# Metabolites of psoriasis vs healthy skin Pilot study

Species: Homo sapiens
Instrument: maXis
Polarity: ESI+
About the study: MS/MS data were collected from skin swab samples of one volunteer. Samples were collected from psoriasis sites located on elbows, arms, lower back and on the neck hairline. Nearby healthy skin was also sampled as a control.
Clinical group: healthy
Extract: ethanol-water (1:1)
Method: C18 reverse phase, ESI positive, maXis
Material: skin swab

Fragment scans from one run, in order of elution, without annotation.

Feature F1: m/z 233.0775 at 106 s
mz = [101.056,115.071,133.121,151.111,155.071,155.103,173.083,178.021,181.087,197.123,199.098,208.976,217.110,233.079]
y = [29,22,23,27,27,26,22,48,20,37,21,20,41,100]

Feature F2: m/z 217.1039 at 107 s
mz = [111.080,144.081,150.064,154.092,155.098,165.093,173.080,181.082,199.092,203.053,212.958,217.105]
y = [53,24,46,41,60,67,63,34,39,59,51,100]

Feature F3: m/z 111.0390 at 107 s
mz = [87.004,98.957,99.014,108.015]
y = [82,49,100,96]

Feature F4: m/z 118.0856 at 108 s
mz = [102.639,118.087]
y = [19,100]

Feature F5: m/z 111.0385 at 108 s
mz = [87.028,87.109,96.009,99.012,111.042]
y = [15,30,71,50,100]

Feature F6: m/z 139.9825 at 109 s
mz = [81.031,84.959,97.064,102.972,106.034,115.970,116.968,121.038,122.070,123.043,131.972,139.981]
y = [22,52,31,33,41,21,33,35,39,21,30,100]

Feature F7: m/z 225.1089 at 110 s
mz = [97.967,105.036,111.080,131.972,141.958,165.062,167.140,180.027,181.052,183.107,200.976,207.098,225.110]
y = [30,33,33,40,16,27,29,7,39,45,33,29,100]

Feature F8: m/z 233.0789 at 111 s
mz = [95.879,109.067,159.077,173.080,179.001,192.051,199.090,216.056,216.085,217.112,233.079]
y = [30,47,23,40,33,39,30,67,23,24,100]

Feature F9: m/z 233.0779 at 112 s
mz = [85.040,105.072,157.088,171.095,181.087,197.086,197.115,206.101,215.122,216.162,217.114,217.141,233.078]
y = [55,59,40,39,28,50,50,32,56,51,61,42,100]

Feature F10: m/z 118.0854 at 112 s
mz = [111.917,112.982,118.086]
y = [21,26,100]

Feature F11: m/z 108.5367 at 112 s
mz = [87.004,96.012,97.015,98.985]
y = [76,100,58,17]

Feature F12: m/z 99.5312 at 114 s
mz = [87.507,88.023,99.533]
y = [82,87,100]

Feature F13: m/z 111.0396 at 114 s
mz = [96.009,96.858,99.014,105.013,111.040]
y = [85,66,31,90,100]

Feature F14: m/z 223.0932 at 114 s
mz = [106.034,121.099,141.960,151.077,154.193,159.117,159.966,177.131,187.034,187.129,190.201,195.135,200.970,204.938,223.095]
y = [13,21,26,44,23,20,31,27,22,30,17,25,27,30,100]

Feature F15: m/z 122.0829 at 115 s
mz = [79.015,84.956,105.003,109.086,122.081]
y = [97,64,63,13,100]

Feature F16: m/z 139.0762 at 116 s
mz = [84.957,97.026,102.970,120.980]
y = [85,35,92,100]

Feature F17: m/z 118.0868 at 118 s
mz = [118.088,118.119,118.136]
y = [100,20,11]

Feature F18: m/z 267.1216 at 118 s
mz = [97.101,115.107,121.102,124.088,147.118,162.075,167.107,179.070,187.094,203.141,205.126,207.101,209.077,238.085,249.115]
y = [66,68,43,58,100,70,53,56,87,55,92,58,58,48,44]

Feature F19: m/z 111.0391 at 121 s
mz = [87.005,87.106,99.014]
y = [100,33,59]

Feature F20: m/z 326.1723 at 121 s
mz = [99.137,102.120,109.038,114.098,116.968,129.105,132.823,133.038,156.085,223.099,223.132,228.028,241.030,253.150,266.155,275.162,280.162,303.219,307.182,307.248,324.162,326.174]
y = [25,18,24,43,20,33,3,24,29,19,10,36,31,27,13,23,50,25,21,26,22,100]

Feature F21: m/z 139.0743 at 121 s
mz = [96.960,102.968,115.968,120.979,121.034,121.976]
y = [88,89,82,65,100,98]

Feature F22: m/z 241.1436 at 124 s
mz = [80.951,93.951,99.048,119.091,153.094,156.075,177.976,183.110,184.104,186.097,196.013,197.128,199.095,201.041,201.972,204.952,214.039,223.135,238.122,241.141]
y = [36,28,42,63,29,33,38,49,47,48,35,38,10,27,47,49,43,42,34,100]

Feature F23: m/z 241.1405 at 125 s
mz = [99.044,123.078,129.010,138.984,144.960,169.050,172.134,183.096,200.996,212.028,218.062,223.093,223.135,239.135,241.138]
y = [61,100,63,48,58,44,47,60,41,51,38,49,61,54,49]

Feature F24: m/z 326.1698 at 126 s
mz = [111.077,114.958,122.942,125.089,209.091,221.096,238.966,247.145,252.148,262.158,280.165,280.203,281.176,288.861,301.125,305.053,309.230,310.178,311.124,324.191,326.168]
y = [26,21,8,29,24,29,20,24,26,32,58,10,28,19,28,18,19,27,22,24,100]

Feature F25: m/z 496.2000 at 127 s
mz = [153.053,170.057,182.052,185.081,186.086,234.078,239.083,239.166,252.085,254.053,268.130,279.153,280.153,285.046,291.876,293.134,295.112,297.048,297.157,298.135,335.295,337.106,347.139,348.134,392.210,395.117,397.111,472.095]
y = [28,30,26,100,23,26,26,27,32,21,27,30,19,23,28,27,34,32,24,19,28,27,52,26,25,30,30,23]

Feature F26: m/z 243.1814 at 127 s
mz = [86.097,99.040,102.090,103.095,113.060,121.104,123.116,128.102,145.094,149.102,165.065,165.126,167.107,177.984,183.029,183.096,202.054,207.098,215.046,219.094,226.069,227.090,227.138,243.182]
y = [21,13,30,24,19,14,15,19,22,25,17,22,22,18,19,19,15,20,18,22,16,13,16,100]

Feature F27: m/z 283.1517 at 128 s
mz = [95.049,127.036,137.060,138.060,157.147,171.072,172.991,185.025,190.083,191.107,207.141,223.093,225.103,226.084,239.129,239.908,253.068,258.105,264.041,265.149,281.136,283.153]
y = [53,23,45,41,28,37,44,45,41,56,24,39,23,33,29,55,72,54,38,85,43,100]

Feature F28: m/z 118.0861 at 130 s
mz = [99.833,114.608,118.086]
y = [29,22,100]

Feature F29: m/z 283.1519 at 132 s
mz = [145.075,187.042,211.074,213.022,218.870,225.875,241.073,242.148,242.207,246.021,251.089,257.943,259.036,263.096,265.108,265.144,267.138,281.136,283.149]
y = [20,33,29,29,23,16,27,18,23,22,35,24,18,27,22,24,31,16,100]

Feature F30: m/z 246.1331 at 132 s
mz = [76.051,95.047,102.056,104.068,132.031,135.077,149.140,153.094,169.128,175.110,193.931,195.118,200.131,205.014,209.120,209.157,211.129,212.138,213.109,229.095,229.140,230.162,231.043]
y = [45,31,29,23,100,24,26,41,29,29,9,28,27,22,26,35,30,34,26,26,21,26,12]
